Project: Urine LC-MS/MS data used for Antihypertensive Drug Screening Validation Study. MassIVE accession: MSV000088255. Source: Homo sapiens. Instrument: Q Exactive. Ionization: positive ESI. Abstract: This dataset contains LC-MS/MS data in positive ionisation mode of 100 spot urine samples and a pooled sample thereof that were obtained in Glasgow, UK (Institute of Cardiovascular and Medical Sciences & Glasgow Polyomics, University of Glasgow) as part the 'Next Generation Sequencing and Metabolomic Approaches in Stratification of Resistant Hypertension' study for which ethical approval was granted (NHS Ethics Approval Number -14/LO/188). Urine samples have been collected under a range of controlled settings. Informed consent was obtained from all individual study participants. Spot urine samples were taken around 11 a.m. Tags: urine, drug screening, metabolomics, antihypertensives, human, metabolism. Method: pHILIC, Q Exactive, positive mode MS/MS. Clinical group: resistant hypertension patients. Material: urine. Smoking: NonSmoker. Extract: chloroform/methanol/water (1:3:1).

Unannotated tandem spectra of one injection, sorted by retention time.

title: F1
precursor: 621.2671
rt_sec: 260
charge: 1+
peak;Ion m/z;INTENSITY
1;152.0623;245
2;165.0708;684
3;178.0767;248
4;179.0862;100
5;180.0814;99
6;190.0657;599
7;191.0746;360
8;192.0803;999
9;205.0768;160
10;207.0906;301
11;261.1010;165
12;365.1114;229
13;383.1209;247
14;402.2136;227

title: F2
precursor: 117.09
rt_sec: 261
peak;Ion m/z;INTENSITY
1;59.0494;999
2;72.0445;411
3;74.0964;515
4;100.0750;439

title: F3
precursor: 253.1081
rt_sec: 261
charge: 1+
peak;Ion m/z;INTENSITY
1;148.1126;91
2;152.0619;198
3;165.0704;347
4;169.0643;88
5;177.0578;57
6;178.0654;88
7;180.0808;268
8;190.0656;258
9;192.0803;274
10;193.1349;96
11;205.0758;301
12;206.0833;155
13;207.0911;999
14;235.0965;90

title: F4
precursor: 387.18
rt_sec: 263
peak;Ion m/z;INTENSITY
1;53.0389;93
2;65.0387;28
3;67.0544;22
4;69.0335;32
5;79.0538;86
6;91.0544;144
7;93.0700;78
8;103.0546;43
9;105.0703;999
10;119.0498;156
11;121.0647;100
12;251.0637;21
13;283.2679;23
14;307.7773;21

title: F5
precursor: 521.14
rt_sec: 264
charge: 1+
peak;Ion m/z;INTENSITY
1;62.9293;386
2;165.0697;456
3;178.0768;277
4;179.0871;478
5;180.0809;466
6;192.0798;475
7;205.0758;473
8;207.0915;999
9;287.0450;305
10;296.0226;439
11;421.1093;282
12;460.1060;291
13;475.1118;612
14;493.1331;394

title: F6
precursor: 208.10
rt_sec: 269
peak;Ion m/z;INTENSITY
1;65.0387;63
2;76.0395;50
3;79.0538;59
4;90.0549;230
5;91.0544;999
6;103.0547;78
7;105.0703;269
8;120.0803;191
9;133.0657;104

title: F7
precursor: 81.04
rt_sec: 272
peak;Ion m/z;INTENSITY
1;53.9977;404
2;54.0343;999

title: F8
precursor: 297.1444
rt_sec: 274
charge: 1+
peak;Ion m/z;INTENSITY
1;56.0498;73
2;67.0544;89
3;80.0497;146
4;84.0809;480
5;134.0961;999
6;146.0969;171
7;150.0910;192
8;192.1024;534
9;197.1279;99
10;209.1279;77
11;237.1227;83
12;239.1370;259
13;251.1380;87
14;255.1341;266

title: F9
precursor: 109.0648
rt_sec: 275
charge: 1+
peak;Ion m/z;INTENSITY
1;53.0027;34
2;53.0390;128
3;65.0386;36
4;66.0469;34
5;79.0545;644
6;81.0696;999
7;109.0643;95

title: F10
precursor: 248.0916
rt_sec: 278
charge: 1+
peak;Ion m/z;INTENSITY
1;56.0499;86
2;65.0387;61
3;69.0700;29
4;84.0445;999
5;91.0544;736
6;92.0573;32
7;102.0548;113
8;130.0502;852
9;136.0756;24
10;137.0793;34

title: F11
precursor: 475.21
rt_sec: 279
peak;Ion m/z;INTENSITY
1;82.0654;73
2;152.0624;154
3;153.0705;81
4;165.0707;90
5;178.0767;91
6;180.0814;196
7;190.0661;419
8;191.0720;166
9;192.0673;104
10;205.0770;157
11;206.0834;89
12;207.0916;999
13;225.1017;160
14;447.2047;126

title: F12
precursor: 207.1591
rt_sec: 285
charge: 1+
peak;Ion m/z;INTENSITY
1;55.0543;162
2;57.0701;366
3;73.0650;88
4;83.0600;151
5;89.0596;999
6;101.0965;179
7;104.0581;71
8;107.0699;67
9;124.0435;77
10;124.0868;80
11;125.0958;65
12;133.0859;180
13;151.0977;100
14;165.1131;186

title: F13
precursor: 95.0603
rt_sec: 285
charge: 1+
peak;Ion m/z;INTENSITY
1;53.9978;999
2;54.0343;731
3;67.0289;22
4;68.0497;44
5;95.0602;264

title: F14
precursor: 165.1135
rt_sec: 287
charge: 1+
peak;Ion m/z;INTENSITY
1;59.0494;40
2;66.0340;354
3;70.8825;29
4;77.8784;28
5;83.0607;67
6;100.0603;32
7;101.0251;56
8;107.0604;999
9;124.0867;671
10;148.0867;699
11;165.1131;296

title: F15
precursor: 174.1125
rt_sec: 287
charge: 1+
peak;Ion m/z;INTENSITY
1;56.0498;77
2;64.9274;38
3;72.0805;29
4;73.0839;23
5;86.0597;114
6;86.0960;28
7;100.0755;999
8;109.9492;48
9;114.0911;24
10;115.0952;32
11;128.1071;37
12;130.0657;32
13;146.0603;75
14;156.1019;25

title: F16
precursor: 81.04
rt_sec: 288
peak;Ion m/z;INTENSITY
1;53.9978;364
2;54.0343;999

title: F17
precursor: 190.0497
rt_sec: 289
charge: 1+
peak;Ion m/z;INTENSITY
1;65.0387;23
2;72.0810;25
3;81.0703;23
4;87.0195;24
5;89.0389;192
6;110.0597;81
7;116.0498;238
8;116.0699;32
9;134.0596;32
10;144.1029;26
11;149.0230;38
12;162.0550;999
13;173.0815;23
14;190.0507;428

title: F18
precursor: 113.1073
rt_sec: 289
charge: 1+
peak;Ion m/z;INTENSITY
1;53.0389;24
2;58.0655;122
3;70.0650;999
4;72.0810;47
5;81.0572;57
6;95.0600;255
7;96.0639;70
8;96.0808;505
9;113.1068;303

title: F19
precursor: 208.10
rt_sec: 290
peak;Ion m/z;INTENSITY
1;55.0547;35
2;65.0387;49
3;89.0596;49
4;90.0547;243
5;91.0542;999
6;93.0700;33
7;103.0545;258
8;105.0702;121
9;110.1266;31
10;120.0811;885
11;133.8361;32
12;162.0923;51
13;165.8378;36
14;166.0873;159

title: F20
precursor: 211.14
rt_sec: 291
peak;Ion m/z;INTENSITY
1;55.0543;37
2;57.0700;56
3;59.0493;67
4;65.0386;55
5;67.0545;320
6;82.0653;486
7;84.0811;284
8;98.9839;128
9;100.0754;67
10;110.0597;84
11;150.1281;59
12;183.1502;64
13;193.1333;141
14;211.1439;999

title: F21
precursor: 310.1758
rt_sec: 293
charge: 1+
peak;Ion m/z;INTENSITY
1;56.0499;45
2;83.0599;59
3;84.0445;706
4;85.0286;95
5;91.0543;409
6;101.0703;23
7;129.0654;147
8;130.0501;999
9;136.0754;137
10;147.0766;102
11;219.1120;29
12;247.1077;30
13;248.0909;69
14;265.1205;102

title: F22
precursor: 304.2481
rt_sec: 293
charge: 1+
peak;Ion m/z;INTENSITY
1;53.0025;58
2;55.0548;126
3;69.0700;781
4;83.0858;28
5;85.0285;55
6;111.1164;999
7;199.1687;115

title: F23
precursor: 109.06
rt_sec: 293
peak;Ion m/z;INTENSITY
1;53.0389;139
2;79.0544;712
3;81.0695;999
4;89.0970;23

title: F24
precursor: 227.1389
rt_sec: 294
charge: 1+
peak;Ion m/z;INTENSITY
1;55.0544;349
2;70.0649;21
3;76.0394;44
4;83.0851;999
5;84.0809;27
6;111.0808;217
7;186.1122;268
8;227.1394;147

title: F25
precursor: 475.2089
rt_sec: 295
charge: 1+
peak;Ion m/z;INTENSITY
1;82.0652;78
2;152.0625;130
3;153.0704;93
4;165.0706;107
5;178.0789;92
6;180.0813;189
7;190.0656;462
8;191.0740;195
9;192.0675;77
10;205.0764;163
11;206.0833;90
12;207.0912;999
13;225.1013;211
14;447.2031;215

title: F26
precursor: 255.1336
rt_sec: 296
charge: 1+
peak;Ion m/z;INTENSITY
1;56.0498;66
2;81.0337;67
3;82.0653;92
4;84.0445;275
5;84.0811;999
6;96.0443;49
7;122.0959;60
8;130.0502;174
9;135.0440;77
10;150.0918;588
11;167.1173;239
12;209.1275;58
13;213.1222;268
14;255.1338;457

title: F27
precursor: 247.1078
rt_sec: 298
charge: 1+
peak;Ion m/z;INTENSITY
1;56.0498;49
2;83.0607;56
3;84.0445;534
4;91.0544;727
5;95.0495;42
6;103.0546;137
7;124.0868;384
8;130.0656;999
9;136.0754;448
10;146.0603;50
11;159.0910;57
12;184.1156;57
13;188.0714;56
14;201.1022;64

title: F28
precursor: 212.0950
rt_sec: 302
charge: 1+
peak;Ion m/z;INTENSITY
1;53.0023;17
2;58.0653;146
3;59.0496;28
4;70.0650;9
5;72.0807;127
6;83.0679;6
7;88.0755;43
8;90.0915;80
9;123.0109;111
10;133.0859;5
11;141.0211;6
12;168.0682;37
13;194.1369;6
14;212.0960;999

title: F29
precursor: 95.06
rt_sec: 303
peak;Ion m/z;INTENSITY
1;53.9979;999
2;54.0344;609
3;68.0492;22
4;95.0602;256

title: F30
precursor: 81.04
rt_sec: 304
peak;Ion m/z;INTENSITY
1;53.9977;414
2;54.0343;999
3;58.0592;22
4;66.9296;20
